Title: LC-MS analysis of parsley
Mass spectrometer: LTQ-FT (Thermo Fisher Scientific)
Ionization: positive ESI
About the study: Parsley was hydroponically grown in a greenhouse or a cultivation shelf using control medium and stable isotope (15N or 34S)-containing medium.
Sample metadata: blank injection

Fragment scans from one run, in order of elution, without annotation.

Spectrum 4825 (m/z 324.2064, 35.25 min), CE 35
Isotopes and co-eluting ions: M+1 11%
Big peaks (>40%): 268.165
Small peaks (<10%): 212.116

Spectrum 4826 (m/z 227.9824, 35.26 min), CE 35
Big peaks (>40%): 186.941
Small peaks (<10%): 182.860,209.928

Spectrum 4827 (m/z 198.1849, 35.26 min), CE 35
Big peaks (>40%): 69.047,81.008,83.032,93.061,95.056,97.070,107.009,110.969,121.051,156.938,180.070
Mid-size peaks (10-40%): 66.919,72.037,78.917,86.025,100.031,109.058,114.088,125.072,128.090,134.997,163.137

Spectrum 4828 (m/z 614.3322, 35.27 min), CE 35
Big peaks (>40%): 567.863,572.735,578.837,591.812,592.829,595.650,596.966,601.487
Mid-size peaks (10-40%): 414.921,451.311,461.935,506.880,507.542,552.843,562.260,566.136,571.169,575.492,577.098,577.874,590.263,599.989

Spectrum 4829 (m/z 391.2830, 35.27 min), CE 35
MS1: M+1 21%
Big peaks (>40%): 148.954,150.063,374.094
Mid-size peaks (10-40%): 166.954,167.821,279.284,280.038,347.715,350.938,377.840,381.865,382.723
Small peaks (<10%): 188.772,191.085,260.719,261.732,307.099,328.934,330.117,364.140,375.395,383.338

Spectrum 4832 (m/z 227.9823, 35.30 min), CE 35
Big peaks (>40%): 186.859
Small peaks (<10%): 210.020

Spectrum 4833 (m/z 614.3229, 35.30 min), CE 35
Big peaks (>40%): 548.084,567.633,568.839,572.658,595.669,596.602,608.988
Mid-size peaks (10-40%): 357.235,462.187,468.115,539.420,540.922,551.052,556.882,575.820,577.611,605.615,606.978
Small peaks (<10%): 528.900

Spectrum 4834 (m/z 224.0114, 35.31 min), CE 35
Big peaks (>40%): 182.911
Mid-size peaks (10-40%): 153.086,207.149,208.091
Small peaks (<10%): 125.057,134.152,138.181,152.030,162.099,165.038,168.020,172.800,177.079,179.924,180.973,196.070,200.845,205.134,205.885,210.088

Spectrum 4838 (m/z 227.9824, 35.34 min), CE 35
Big peaks (>40%): 187.016
Small peaks (<10%): 193.057,209.210,210.120,213.084

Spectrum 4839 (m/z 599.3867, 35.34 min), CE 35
Big peaks (>40%): 216.107,298.248,499.352
Mid-size peaks (10-40%): 184.139,302.180,385.218,467.519,553.140,555.302,562.363,581.054
Small peaks (<10%): 232.275,272.340,308.854,520.179,525.692,541.254,544.001,557.680,563.148,578.607,582.928

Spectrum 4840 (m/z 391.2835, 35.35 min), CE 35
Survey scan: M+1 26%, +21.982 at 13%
Big peaks (>40%): 149.041,150.074
Mid-size peaks (10-40%): 167.017,279.716,351.219,374.057
Small peaks (<10%): 168.010,169.194,219.253,260.108,262.021,278.807,286.999,302.772,319.821,346.694,363.871,367.692,375.090

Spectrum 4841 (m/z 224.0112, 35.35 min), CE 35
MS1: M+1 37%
Big peaks (>40%): 182.917
Mid-size peaks (10-40%): 207.087
Small peaks (<10%): 113.995,147.180,152.080,153.024,154.087,163.191,165.009,167.896,177.203,179.032,194.178,195.059,200.822,206.085,208.059,209.116,210.192,211.939

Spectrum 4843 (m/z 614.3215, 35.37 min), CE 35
Big peaks (>40%): 542.206,572.864,591.836,596.017,596.874,597.728
Mid-size peaks (10-40%): 231.140,338.383,356.107,403.973,523.725,526.776,549.664,568.545,570.787,588.804
Small peaks (<10%): 256.877,387.916

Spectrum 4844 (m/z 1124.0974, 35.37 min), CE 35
Big peaks (>40%): 880.107,991.186,1101.091
Mid-size peaks (10-40%): 890.986

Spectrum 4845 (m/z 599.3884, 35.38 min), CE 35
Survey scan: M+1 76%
Big peaks (>40%): 184.093,298.351,499.431
Mid-size peaks (10-40%): 216.215,233.088,349.395,385.353,467.390,580.706,581.579,585.102,589.634
Small peaks (<10%): 255.088,375.694,458.530,459.404,523.160,543.461,553.612,563.081,572.237,572.961

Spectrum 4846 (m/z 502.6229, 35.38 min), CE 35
Big peaks (>40%): 435.487,485.496,494.312
Mid-size peaks (10-40%): 203.148,387.940,397.985,405.242,429.319,439.924,455.794,458.238,458.879,484.195,484.862,488.083
Small peaks (<10%): 356.967,448.829,456.963,460.830,483.474

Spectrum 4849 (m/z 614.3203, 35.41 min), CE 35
Big peaks (>40%): 572.433,595.057,596.098
Mid-size peaks (10-40%): 224.050,314.885,341.872,534.275,553.533,570.724,590.446,591.523,605.899
Small peaks (<10%): 391.166,516.787,525.132,554.862,560.045,578.155,587.106,588.094,597.544

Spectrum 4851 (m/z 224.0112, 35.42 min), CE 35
Big peaks (>40%): 182.947
Mid-size peaks (10-40%): 152.088,152.969,200.964,207.171,208.018
Small peaks (<10%): 120.880,139.105,164.060,164.993,167.142,178.220,195.062,196.161,203.110,204.174,205.130,206.228,210.052

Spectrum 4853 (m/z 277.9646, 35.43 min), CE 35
Big peaks (>40%): 235.266,236.957
Mid-size peaks (10-40%): 231.162,236.239
Small peaks (<10%): 123.057,130.000,165.152,174.825,182.073,221.122,232.098,233.129,234.128,242.934,251.766,255.123,260.103,261.270,263.130

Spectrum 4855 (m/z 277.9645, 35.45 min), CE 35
Big peaks (>40%): 235.158,237.064
Mid-size peaks (10-40%): 260.060
Small peaks (<10%): 121.130,161.160,176.898,179.922,205.127,215.145,219.154,221.048,222.218,229.211,230.226,231.174,233.023,250.045,254.023,258.260,259.157,262.901

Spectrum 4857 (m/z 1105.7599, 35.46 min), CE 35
Big peaks (>40%): 978.628,1069.638

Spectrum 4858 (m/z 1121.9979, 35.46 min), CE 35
Big peaks (>40%): 990.077
Mid-size peaks (10-40%): 778.043,878.193,890.046,991.121
Small peaks (<10%): 442.658,530.178,646.206,666.349,678.117,766.131,767.411,770.066,779.226,790.192,870.349,879.062,891.130,1007.553,1051.577,1084.063,1102.403

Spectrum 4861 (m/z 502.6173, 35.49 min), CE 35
Big peaks (>40%): 472.145,484.262,485.239
Mid-size peaks (10-40%): 264.813,374.090,456.185,458.686,462.033,498.771
Small peaks (<10%): 175.089,375.253,404.338,467.026,486.146

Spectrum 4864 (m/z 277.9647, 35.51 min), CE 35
Big peaks (>40%): 235.177,237.020
Small peaks (<10%): 99.035,125.914,127.947,157.097,166.148,175.201,189.216,190.818,207.180,212.875,215.239,219.194,221.244,232.076,249.907,254.750,260.246,261.248

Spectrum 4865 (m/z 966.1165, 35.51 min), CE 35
Big peaks (>40%): 929.918,953.927
Mid-size peaks (10-40%): 489.024,810.375,853.310,947.721,955.752

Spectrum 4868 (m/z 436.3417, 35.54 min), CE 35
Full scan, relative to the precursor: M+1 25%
Big peaks (>40%): 391.036
Mid-size peaks (10-40%): 390.425
Small peaks (<10%): 148.819,227.046,279.069,332.976,360.956,362.273,382.680,394.799,397.268,400.333,407.737,412.420,413.985,418.055,418.791,419.659,422.368

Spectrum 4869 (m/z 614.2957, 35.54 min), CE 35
Big peaks (>40%): 535.063,567.901,570.029,596.226,596.866
Mid-size peaks (10-40%): 235.162,277.091,287.307,439.003,455.106,499.555,518.080,526.935,542.380,570.710,579.443,599.759,611.869
Small peaks (<10%): 554.307

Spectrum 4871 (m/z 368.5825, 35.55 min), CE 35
Big peaks (>40%): 327.232,350.224,351.343
Mid-size peaks (10-40%): 250.204,273.047,323.319,328.212,332.050,356.978
Small peaks (<10%): 134.939,175.194,177.174,181.137,217.269,232.790,248.935,256.956,268.708,297.893,328.947,339.721,353.278

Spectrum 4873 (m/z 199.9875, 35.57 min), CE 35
Big peaks (>40%): 158.932
Small peaks (<10%): 111.040

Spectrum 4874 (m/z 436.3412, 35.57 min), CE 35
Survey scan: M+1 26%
Big peaks (>40%): 391.035
Small peaks (<10%): 149.024,169.114,271.305,278.866,325.360,330.965,332.037,347.046,355.290,392.882,395.389,407.954,413.738,418.232,419.723,427.989

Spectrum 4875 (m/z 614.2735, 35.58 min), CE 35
Big peaks (>40%): 551.169,595.871
Mid-size peaks (10-40%): 420.288,440.650,471.728,507.756,516.147,518.435,530.451,531.780,539.625,542.932,554.944,567.652,568.886,572.708,578.870,584.737,596.763,599.614
Small peaks (<10%): 356.751,451.336

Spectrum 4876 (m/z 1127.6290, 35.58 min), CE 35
Big peaks (>40%): 1047.403

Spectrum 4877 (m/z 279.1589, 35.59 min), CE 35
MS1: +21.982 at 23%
Big peaks (>40%): 204.928
Mid-size peaks (10-40%): 149.043,167.033,237.921,261.111
Small peaks (<10%): 91.095,121.013,196.991,200.997,204.110,221.142,223.042,233.178,235.040,236.248,236.941,243.140,251.141,251.959,262.319,264.314

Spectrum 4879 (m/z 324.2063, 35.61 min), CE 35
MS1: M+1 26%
Big peaks (>40%): 268.152
Small peaks (<10%): 212.065

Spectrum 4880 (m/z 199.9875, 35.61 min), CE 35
Big peaks (>40%): 158.934
Small peaks (<10%): 83.021,181.218,182.157

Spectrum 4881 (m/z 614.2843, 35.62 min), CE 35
Big peaks (>40%): 491.389,565.084,568.402,596.125,600.066
Mid-size peaks (10-40%): 396.312,445.040,520.768,572.840,578.582,583.534,589.905,597.126,605.503
Small peaks (<10%): 378.713,463.148,485.454,541.924,577.159,585.333

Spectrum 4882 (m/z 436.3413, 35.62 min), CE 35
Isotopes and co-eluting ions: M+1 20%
Big peaks (>40%): 391.039
Small peaks (<10%): 148.882,260.268,279.147,297.939,373.450,376.031,392.914,394.706,395.937,413.446,418.297,419.129

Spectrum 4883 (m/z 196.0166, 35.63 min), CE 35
Big peaks (>40%): 137.997,154.927
Mid-size peaks (10-40%): 139.077
Small peaks (<10%): 80.915,88.916,93.043,97.059,98.089,110.074,111.070,126.135,133.056,133.931,149.072,150.996,151.929,161.127,168.118,172.977,178.058,179.112,186.781

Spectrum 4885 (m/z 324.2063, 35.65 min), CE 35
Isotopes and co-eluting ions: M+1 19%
Big peaks (>40%): 268.155
Small peaks (<10%): 212.124

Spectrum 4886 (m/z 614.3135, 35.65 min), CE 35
Big peaks (>40%): 227.908,551.839,572.858,579.034,596.716
Mid-size peaks (10-40%): 243.184,313.139,461.908,484.200,525.303,530.531,548.072,554.930,567.834,569.729,595.775,597.331
Small peaks (<10%): 480.846,586.883

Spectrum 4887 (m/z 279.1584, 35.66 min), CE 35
Big peaks (>40%): 148.900,167.000,204.871
Mid-size peaks (10-40%): 237.911,261.139
Small peaks (<10%): 95.132,121.142,155.179,185.080,196.835,198.211,201.069,202.068,219.096,223.138,233.132,236.952,243.110,251.195,252.057,255.727,262.247

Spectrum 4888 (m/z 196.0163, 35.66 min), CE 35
Big peaks (>40%): 138.048,154.827
Mid-size peaks (10-40%): 139.045
Small peaks (<10%): 89.079,95.097,109.921,121.080,133.172,135.006,151.043,151.866,163.109,167.996,177.147,178.046,184.080

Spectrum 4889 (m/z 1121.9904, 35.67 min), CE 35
Big peaks (>40%): 890.175,990.023,991.048
Mid-size peaks (10-40%): 766.011,767.069,778.254,878.221,879.084
Small peaks (<10%): 430.052,553.961,652.268,656.290,679.248,686.138,756.144,778.916,790.280,890.930,901.814,995.678,1013.529,1051.587

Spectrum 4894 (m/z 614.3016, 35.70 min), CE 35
Big peaks (>40%): 570.813,595.792,596.872
Mid-size peaks (10-40%): 257.030,289.060,358.287,359.018,438.927,455.405,463.950,508.337,514.784,568.790,575.718,577.889,602.148,602.949,605.807
Small peaks (<10%): 177.196,250.231,567.977,583.809

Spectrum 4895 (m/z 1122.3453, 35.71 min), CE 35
Big peaks (>40%): 990.099
Mid-size peaks (10-40%): 654.959,666.196,778.166,878.094,890.162,891.075,991.213
Small peaks (<10%): 456.079,533.981,667.343,765.945,766.970,770.806,790.206,791.107,879.292,982.677,1048.668

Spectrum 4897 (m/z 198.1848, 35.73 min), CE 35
Big peaks (>40%): 69.025,81.017,82.966,95.029,96.968,107.067,121.096,157.020,180.000
Mid-size peaks (10-40%): 67.011,71.945,78.966,86.054,93.053,100.032,109.070,111.069,114.033,125.101,128.038,135.088,163.090

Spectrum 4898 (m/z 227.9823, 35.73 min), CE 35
Big peaks (>40%): 186.900
Small peaks (<10%): 209.083

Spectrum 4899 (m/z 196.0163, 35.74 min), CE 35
Big peaks (>40%): 138.063,154.854
Mid-size peaks (10-40%): 139.072
Small peaks (<10%): 81.056,84.034,89.001,89.994,94.954,110.065,113.090,121.072,133.015,134.122,137.037,151.076,151.934,161.118,163.017,176.962,178.056,179.151,183.843

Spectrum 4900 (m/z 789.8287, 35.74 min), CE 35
Big peaks (>40%): 546.868,741.466,743.667,753.525
Mid-size peaks (10-40%): 499.455,679.443,686.304,772.131

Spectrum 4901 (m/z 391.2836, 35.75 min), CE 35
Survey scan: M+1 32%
Big peaks (>40%): 148.874,149.984
Mid-size peaks (10-40%): 166.964,279.009,279.970,346.135,374.005
Small peaks (<10%): 167.931,198.218,219.129,301.998,322.207,335.982,347.196,351.157,352.036,355.789,361.016,364.926,369.298,374.682,375.304

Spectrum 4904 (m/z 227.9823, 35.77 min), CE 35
Big peaks (>40%): 186.886
Small peaks (<10%): 210.145

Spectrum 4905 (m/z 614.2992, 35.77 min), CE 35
Big peaks (>40%): 481.149,567.875,590.313,596.275,599.558
Mid-size peaks (10-40%): 397.320,499.201,520.428,529.762,561.039,570.892,572.733,579.118,583.672
Small peaks (<10%): 540.250

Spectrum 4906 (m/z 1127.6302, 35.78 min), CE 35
Big peaks (>40%): 1127.153

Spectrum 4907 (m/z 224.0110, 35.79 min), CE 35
Big peaks (>40%): 182.950
Mid-size peaks (10-40%): 153.152,205.144,207.031
Small peaks (<10%): 127.087,149.067,152.200,154.109,162.029,163.134,165.020,166.156,167.052,168.002,177.207,178.100,179.222,179.961,195.183,203.259,206.071,208.185

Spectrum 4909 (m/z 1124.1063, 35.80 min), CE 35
Big peaks (>40%): 992.219
Mid-size peaks (10-40%): 778.161,789.988,892.159,991.095,1078.411,1107.281
Small peaks (<10%): 990.257,1061.731

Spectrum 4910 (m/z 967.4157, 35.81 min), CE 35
Big peaks (>40%): 893.405,948.827
Mid-size peaks (10-40%): 746.217,825.584,930.475,934.587

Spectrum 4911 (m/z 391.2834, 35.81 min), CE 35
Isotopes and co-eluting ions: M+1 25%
Big peaks (>40%): 148.973
Mid-size peaks (10-40%): 150.001,166.953,167.991,278.892,280.119,356.220,374.105
Small peaks (<10%): 128.920,165.146,235.013,246.969,264.224,298.817,308.155,329.041,347.408,348.161,349.341,350.863,354.014,375.069

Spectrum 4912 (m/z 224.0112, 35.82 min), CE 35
Big peaks (>40%): 182.950
Mid-size peaks (10-40%): 153.106,207.137
Small peaks (<10%): 129.036,145.057,152.055,154.022,165.080,166.957,177.037,179.084,180.067,181.105,195.196,196.095,200.858,205.198,206.117,208.155,209.071,209.942

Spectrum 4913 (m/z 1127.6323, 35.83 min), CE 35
Big peaks (>40%): 1058.353,1109.722
Mid-size peaks (10-40%): 974.025

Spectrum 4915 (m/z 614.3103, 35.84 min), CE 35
Big peaks (>40%): 595.877
Mid-size peaks (10-40%): 553.879,567.906,572.806,599.423,603.614
Small peaks (<10%): 343.229,369.193,371.299,451.043,456.062,523.912,542.257,552.925,596.594,597.219,608.177
